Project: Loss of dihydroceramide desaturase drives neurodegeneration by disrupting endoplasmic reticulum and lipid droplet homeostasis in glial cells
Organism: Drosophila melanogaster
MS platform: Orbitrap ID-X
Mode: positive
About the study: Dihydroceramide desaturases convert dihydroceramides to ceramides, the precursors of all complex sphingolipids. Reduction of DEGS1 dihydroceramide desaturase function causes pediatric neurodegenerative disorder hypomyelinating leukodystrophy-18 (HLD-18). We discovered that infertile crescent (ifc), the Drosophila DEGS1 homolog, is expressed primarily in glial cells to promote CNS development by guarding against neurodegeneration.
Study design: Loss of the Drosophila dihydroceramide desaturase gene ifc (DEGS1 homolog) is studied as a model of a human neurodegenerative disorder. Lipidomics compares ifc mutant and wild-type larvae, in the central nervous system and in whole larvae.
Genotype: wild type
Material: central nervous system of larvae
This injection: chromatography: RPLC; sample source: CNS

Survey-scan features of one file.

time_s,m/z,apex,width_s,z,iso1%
1390,898.786,1.6e6,5,1,72
1393,1202.333,1.7e6,5,1,116
1393,1229.345,9.1e5,5,1,110
1393,1243.360,3.8e5,5,1,114
1404,822.754,1.2e6,5,1,55
1404,850.781,9.0e5,6,1,53
1405,848.770,4.6e6,5,1,58
1405,876.800,3.2e6,5,1,60
1405,918.848,1.2e6,5,1,68
1405,853.725,8.4e5,5,1,59
1405,932.863,8.0e5,5,1,67
1407,874.785,5.0e6,5,1,64
1407,902.816,3.6e6,5,1,64
1407,1276.352,1.5e6,5,1,124
1407,944.864,1.1e6,5,1,68
1407,879.741,8.8e5,5,1,60
1407,1303.363,6.0e5,6,1,126
1407,1318.380,3.8e5,5,1,105
1408,958.879,7.9e5,5,1,73
1409,900.801,1.4e6,5,1,72
1409,928.832,1.0e6,5,1,63
1418,1377.381,5.0e5,6,1,136
1419,1350.371,9.4e5,5,1,130
1425,878.814,6.5e5,5,1,59
1425,850.786,7.7e5,5,1,59
1426,904.832,1.4e6,4,1,62
1426,876.801,1.8e6,5,1,61
1426,946.879,4.4e5,5,1,71
1426,903.819,4.0e5,5,-,-
1427,930.848,3.7e5,5,1,66
1428,902.817,5.2e5,5,-,-
1429,1424.390,6.2e5,5,1,134
1430,1451.401,3.5e5,5,1,137
1439,1498.408,3.5e5,4,1,144
